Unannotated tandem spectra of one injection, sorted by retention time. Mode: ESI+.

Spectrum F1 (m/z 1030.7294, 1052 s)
283.0197 ... 428
506.4934 ... 314
528.4750 ... 249
608.4436 ... 462
770.7010 ... 6801
788.7122 ... 1511
868.6799 ... 347
1030.7319 ... 9999

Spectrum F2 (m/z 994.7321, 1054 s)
129.9700 ... 207
142.9480 ... 227
149.1674 ... 293
157.8899 ... 228
172.0228 ... 310
184.9895 ... 237
233.0332 ... 260
313.8342 ... 354
398.8123 ... 302
492.4783 ... 9999
506.4940 ... 7865
514.1636 ... 349
520.5093 ... 1440
734.7032 ... 2330
782.0675 ... 320
813.7764 ... 317
874.5306 ... 336
960.1840 ... 332
969.6602 ... 336

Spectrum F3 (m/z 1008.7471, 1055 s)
506.4929 ... 9999
520.5087 ... 2389
524.5045 ... 360
748.7169 ... 1662

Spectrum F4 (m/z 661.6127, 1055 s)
81.0698 ... 374
84.9095 ... 358
93.0825 ... 295
97.1011 ... 351
197.8396 ... 370
246.2758 ... 343
268.2189 ... 321
505.9217 ... 392
567.4981 ... 399
634.9001 ... 433
661.6118 ... 9999

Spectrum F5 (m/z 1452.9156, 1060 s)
148.8902 ... 2130
193.1068 ... 2651
200.9621 ... 2588
335.8274 ... 2428
708.6531 ... 2893
1024.0852 ... 4870
1125.9590 ... 3269
1351.9989 ... 9999
1366.5710 ... 5161
1431.2250 ... 3667
1434.1873 ... 4909
1446.2153 ... 8983
1451.2516 ... 6962

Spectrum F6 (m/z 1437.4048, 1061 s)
142.1114 ... 1698
143.8773 ... 1543
144.0720 ... 1599
167.9547 ... 1850
189.1551 ... 1805
231.9044 ... 2169
258.1313 ... 2464
387.1166 ... 2242
393.2387 ... 2168
442.7239 ... 2106
541.3555 ... 2479
912.5529 ... 2401
1135.3800 ... 2376
1206.3102 ... 2374
1231.7670 ... 2427
1272.2286 ... 3405
1332.0547 ... 4765
1375.0563 ... 3269
1404.2556 ... 4782
1428.7898 ... 2746
1434.2909 ... 3103
1434.6178 ... 3610
1434.7823 ... 4611
1435.5461 ... 4602
1435.7294 ... 5331
1437.3993 ... 9999

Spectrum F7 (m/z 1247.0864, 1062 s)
120.0809 ... 3659
127.1233 ... 3147
129.1022 ... 4008
147.0997 ... 2939
161.8689 ... 3217
191.8067 ... 3964
211.1299 ... 3498
244.8671 ... 3523
272.7892 ... 3903
275.2141 ... 3696
312.1916 ... 4108
315.7519 ... 3647
330.0952 ... 3557
357.3539 ... 3784
397.9420 ... 4233
478.0512 ... 4550
682.7328 ... 4052
832.7165 ... 3952
835.3400 ... 4477
1009.2798 ... 4487
1113.9624 ... 4460
1190.9271 ... 5703
1228.5114 ... 6318
1237.2065 ... 6381
1241.3241 ... 5756
1243.5446 ... 6835
1244.7646 ... 8070
1245.0081 ... 9999
1245.4917 ... 7016

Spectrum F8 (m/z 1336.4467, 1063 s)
120.0806 ... 3059
129.1022 ... 4607
202.2238 ... 2791
241.1277 ... 2821
363.6688 ... 3326
416.3251 ... 3000
536.9243 ... 3741
859.1561 ... 3135
1168.0193 ... 5580
1185.9337 ... 5123
1199.3579 ... 5064
1253.3088 ... 6006
1317.8779 ... 4514
1327.4132 ... 8182
1329.3545 ... 8199
1330.6438 ... 5109
1331.0902 ... 4164
1333.6759 ... 9999
1334.7625 ... 8636

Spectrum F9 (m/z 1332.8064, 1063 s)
127.0559 ... 2441
129.1021 ... 6113
166.1608 ... 2849
181.8340 ... 2892
223.8804 ... 3378
246.7665 ... 3637
414.4435 ... 3752
567.5387 ... 4313
598.2141 ... 3392
1119.7076 ... 5946
1228.2463 ... 4732
1234.8993 ... 3701
1241.5824 ... 8771
1302.4919 ... 4849
1310.1165 ... 5066
1328.4470 ... 4706
1328.8716 ... 4651
1330.4753 ... 5348
1330.6669 ... 9999
1331.1064 ... 3897

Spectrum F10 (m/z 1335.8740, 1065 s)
136.1673 ... 2208
162.0214 ... 2998
183.0098 ... 2866
215.0775 ... 2717
266.0210 ... 4021
280.8201 ... 3252
395.8010 ... 3310
527.9558 ... 3662
544.3192 ... 3344
555.4321 ... 3159
558.3501 ... 3564
696.3708 ... 3308
718.4769 ... 3147
834.7006 ... 3847
1203.9370 ... 4626
1207.9763 ... 9999
1319.3542 ... 4980
1330.1222 ... 4731
1331.5143 ... 4018
1333.1180 ... 4257
1334.2280 ... 5746

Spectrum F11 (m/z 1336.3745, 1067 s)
129.1020 ... 4483
139.8170 ... 3382
143.8540 ... 3578
146.8565 ... 3823
149.8376 ... 4177
150.1472 ... 3823
191.9272 ... 5077
199.8329 ... 4775
225.8477 ... 4985
228.1423 ... 4803
253.8170 ... 6338
535.9735 ... 6970
624.0066 ... 5439
738.0337 ... 6588
1133.6865 ... 5853
1323.0854 ... 9999
1323.6532 ... 6732
1324.1128 ... 7469
1334.2419 ... 8924

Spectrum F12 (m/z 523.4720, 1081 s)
94.9414 ... 1618
151.1908 ... 1294
172.0063 ... 1700
298.1816 ... 1284
323.8401 ... 1233
394.8644 ... 1452
415.2637 ... 1374
523.4719 ... 9999

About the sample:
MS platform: Orbitrap Fusion Lumos
Method: C18 reverse phase, positive ESI, Orbitrap Fusion Lumos
Run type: blank
Dataset: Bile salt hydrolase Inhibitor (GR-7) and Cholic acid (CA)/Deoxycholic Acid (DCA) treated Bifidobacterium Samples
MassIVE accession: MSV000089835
